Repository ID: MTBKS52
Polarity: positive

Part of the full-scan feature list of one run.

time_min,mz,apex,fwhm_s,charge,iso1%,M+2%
13.77,747.440,3.9e1,3,1,41,-
13.77,563.397,2.3e1,4,-,-,-
13.77,466.280,1.6e1,4,-,-,-
13.78,110.020,2.5e1,13,-,-,-
13.78,100.012,2.1e1,29,-,-,-
13.79,141.984,4.2e1,9,-,-,-
13.80,263.241,2.5e1,15,-,-,-
13.82,112.517,3.3e1,7,-,-,-
13.82,241.887,2.4e1,5,-,-,-
13.82,280.260,1.9e1,4,-,-,-
13.83,447.254,3.0e1,3,-,-,-
13.83,243.883,3.6e1,6,-,-,-
13.83,429.320,3.4e1,4,-,-,-
13.83,113.017,2.5e1,4,-,-,-
13.83,154.969,1.7e1,9,-,-,-
13.84,140.996,4.7e1,27,-,-,-
13.84,465.259,1.7e1,3,-,-,-
13.85,457.234,2.8e1,6,-,-,-
13.85,341.269,2.3e1,5,-,-,-
13.85,158.964,2.2e1,6,-,-,-
13.85,747.422,1.6e1,5,-,-,-
13.85,418.241,1.6e1,5,-,-,-
13.88,186.984,3.1e1,6,-,-,-
13.88,145.955,2.3e1,8,-,-,-
13.89,245.880,1.6e1,4,-,-,-
13.90,142.994,1.6e1,5,-,-,-
13.91,113.964,2.2e1,5,-,-,-
13.92,137.966,1.6e1,12,-,-,-
13.93,158.961,2.0e1,4,-,-,-
13.94,241.888,2.5e1,7,-,-,-
13.94,143.963,5.4e1,7,-,-,-
13.95,140.999,4.3e1,7,-,-,-
13.96,113.966,2.4e1,15,-,-,-
13.98,111.520,5.7e1,88,-,-,-
13.99,115.967,3.0e1,49,-,-,-
14.00,599.412,2.9e1,3,1,52,-
14.00,223.991,2.9e1,16,-,-,-
14.02,284.913,2.2e1,10,-,-,-
14.02,158.961,1.6e1,4,-,-,-
14.03,142.994,2.1e1,5,-,-,-
14.04,186.980,3.9e1,8,-,-,-
14.04,243.884,3.9e1,11,-,-,-
14.04,165.991,2.0e1,13,-,-,-
14.05,182.966,4.1e1,25,-,-,-
14.05,445.130,2.3e1,4,-,-,-
14.05,241.893,2.2e1,5,-,-,-
14.05,457.241,2.0e1,4,-,-,-
14.05,451.156,1.7e1,6,-,-,-
14.06,485.111,6.3e1,3,-,-,-
14.06,245.227,2.6e1,6,-,-,-
14.06,158.969,2.0e1,8,-,-,-
14.06,487.115,2.0e1,3,-,-,-
14.06,491.169,1.8e1,3,-,-,-
14.06,117.961,1.5e1,8,-,-,-
14.07,263.239,6.8e1,5,1,28,-
14.07,141.958,2.6e1,7,-,-,-
14.07,245.231,2.3e1,5,-,-,-
14.09,142.989,1.9e1,3,-,-,-
14.10,186.984,3.8e1,4,-,-,-
14.10,145.953,2.1e1,7,-,-,-
14.11,452.394,2.6e1,6,-,-,-
14.11,101.072,2.1e1,11,-,-,-
14.11,453.411,1.5e1,4,-,-,-
14.12,110.018,3.0e1,31,-,-,-
14.12,397.386,1.7e1,3,-,-,-
14.13,435.082,3.3e1,3,-,-,-
14.14,610.368,7.0e1,3,1,57,-
14.14,309.103,3.5e1,4,-,-,-
14.14,235.170,3.0e1,3,-,-,-
14.14,301.216,2.7e1,3,-,-,-
14.14,949.519,2.0e1,2,-,-,-
14.14,123.115,1.8e1,4,-,-,-
14.14,437.082,1.5e1,3,-,-,-
14.15,332.148,5.9e1,5,-,-,-
14.15,243.211,3.5e1,4,-,-,-
14.15,636.362,1.5e1,3,-,-,-
14.16,109.101,2.6e1,4,-,-,-
14.16,600.426,2.2e1,4,-,-,-
14.16,262.223,1.7e1,4,-,-,-
14.18,184.990,5.5e1,3,-,-,-
14.20,806.384,2.1e1,4,-,-,-
14.21,271.083,4.8e1,3,-,-,-
14.21,739.933,3.7e1,3,-,-,-
14.21,740.425,2.6e1,3,-,-,-
14.21,383.199,1.8e1,4,-,-,-
14.21,100.011,1.8e1,11,-,-,-
14.21,142.988,1.7e1,4,-,-,-
14.21,101.507,1.6e1,9,-,-,-
14.22,335.260,6.4e1,4,-,-,-
14.22,385.193,5.4e1,7,-,-,-
14.22,498.311,4.9e1,4,-,-,-
14.22,813.406,4.5e1,6,-,-,-
14.22,693.462,4.4e1,4,-,-,-
14.22,145.956,2.2e1,6,-,-,-
14.22,273.077,2.1e1,3,-,-,-
14.22,764.387,1.9e1,4,-,-,-
14.22,627.366,1.6e1,3,-,-,-
14.22,245.884,1.9e1,5,-,-,-
14.22,649.420,1.5e1,5,-,-,-
14.25,141.987,3.2e1,3,-,-,-
14.26,158.967,2.0e1,7,-,-,-
14.27,337.274,5.7e1,7,-,-,-
14.27,279.229,2.5e1,3,-,-,-
14.27,113.963,1.8e1,13,-,-,-
14.27,137.968,1.5e1,6,-,-,-
14.27,271.191,3.7e1,2,-,-,-
14.27,352.325,3.6e1,5,-,-,-
14.27,551.428,1.9e1,7,-,-,-
14.28,355.288,5.2e1,5,-,-,-
14.28,649.410,1.9e1,4,-,-,-
14.29,383.257,3.8e1,4,-,-,-
14.30,573.395,6.5e1,3,-,-,-
14.30,672.425,6.2e1,4,-,-,-
14.30,581.402,3.8e1,3,-,-,-
14.30,241.887,2.5e1,5,-,-,-
14.30,233.154,1.5e1,4,-,-,-
14.31,140.996,4.1e1,25,-,-,-
14.32,243.888,3.7e1,21,-,-,-
14.32,145.957,2.5e1,7,-,-,-
14.32,100.956,1.5e1,7,-,-,-
14.35,223.990,2.9e1,11,-,-,-
14.36,182.965,3.4e1,4,-,-,-
14.36,487.359,2.2e1,12,-,-,-
14.36,417.237,1.7e1,4,-,-,-
14.36,245.880,1.6e1,4,-,-,-
14.37,101.071,2.0e1,14,-,-,-
14.37,399.305,1.7e1,6,-,-,-
14.38,537.197,4.1e1,4,-,-,-
14.39,615.221,2.0e1,9,-,-,-
14.40,613.229,3.7e1,11,-,-,-
14.40,337.275,2.0e1,3,-,-,-
14.41,271.594,2.3e1,5,-,-,-
14.41,291.111,2.3e1,4,-,-,-
14.41,614.220,2.1e1,5,-,-,-
14.42,165.991,1.6e1,12,-,-,-
14.43,1123.373,1.6e1,7,-,-,-
14.44,291.610,4.5e1,4,-,-,-
14.44,639.127,4.2e1,3,-,-,-
14.44,543.192,3.3e1,5,-,-,-
14.44,641.125,2.6e1,8,-,-,-
14.44,510.227,2.3e1,3,-,-,-
14.44,501.222,1.6e1,2,-,-,-
14.45,271.599,2.9e1,3,-,-,-
14.45,1009.504,2.2e1,5,-,-,-
14.45,781.821,1.8e1,9,-,-,-
14.45,417.242,1.8e1,8,-,-,-
14.45,300.978,1.7e1,5,-,-,-
14.46,947.537,6.9e1,10,1,53,-
14.46,467.262,6.0e1,7,-,-,-
14.46,367.192,4.4e1,4,-,-,-
14.46,503.224,3.8e1,6,-,-,-
14.46,527.241,3.1e1,7,-,-,-
14.46,641.106,2.5e1,4,-,-,-
14.46,466.447,2.2e1,2,-,-,-
14.46,284.913,1.8e1,9,-,-,-
14.46,686.129,1.6e1,4,-,-,-
14.47,291.607,4.0e1,4,-,-,-
14.47,1024.453,3.1e1,3,1,59,-
14.47,433.239,3.0e1,5,-,-,-
14.47,540.695,2.3e1,4,-,-,-
14.47,578.555,1.7e1,4,-,-,-
14.47,607.170,1.4e1,4,-,-,-
14.48,536.192,4.4e1,8,-,-,-
14.48,337.278,1.8e1,4,-,-,-
14.49,967.553,4.7e1,9,-,-,-
14.49,352.328,2.7e1,5,-,-,-
14.49,1503.716,2.1e1,6,-,-,-
14.49,528.332,1.6e1,5,-,-,-
14.49,567.153,1.5e1,7,-,-,-
14.49,1022.466,6.1e1,14,-,-,-
14.49,302.982,4.5e1,12,-,-,-
14.49,781.320,2.5e1,11,-,-,-
14.49,1043.443,2.0e1,10,-,-,-
14.49,1018.462,2.0e1,7,-,-,-
14.49,304.970,2.0e1,4,-,-,-
14.49,506.464,1.9e1,6,-,-,-
14.49,619.111,1.7e1,4,-,-,-
14.49,537.688,1.7e1,2,-,-,-
14.49,701.489,1.7e1,4,-,-,-
14.49,510.728,1.6e1,4,-,-,-
14.50,685.126,2.9e1,9,-,-,-
14.50,1504.742,2.2e1,4,-,-,-
14.50,480.457,1.5e1,6,-,-,-
14.51,578.193,5.9e1,10,-,-,-
14.51,269.096,4.5e1,11,-,-,-
14.51,468.275,1.9e1,3,-,-,-
14.52,607.176,2.0e1,2,-,-,-
14.52,764.474,1.8e1,3,-,-,-
14.52,1045.420,1.5e1,4,-,-,-
14.52,568.148,1.5e1,6,-,-,-
14.53,502.222,6.8e1,14,-,-,-
14.53,1023.465,6.5e1,13,-,-,-
14.53,512.228,5.1e1,10,2,52,-
14.53,271.598,3.3e1,6,-,-,-
14.53,1121.403,2.0e1,5,-,-,-
14.54,1019.463,4.5e1,8,-,-,-
14.54,540.685,2.6e1,9,1,52,-
14.54,494.481,2.1e1,4,-,-,-
14.54,145.957,2.0e1,7,-,-,-
14.54,578.203,5.3e1,8,-,-,-
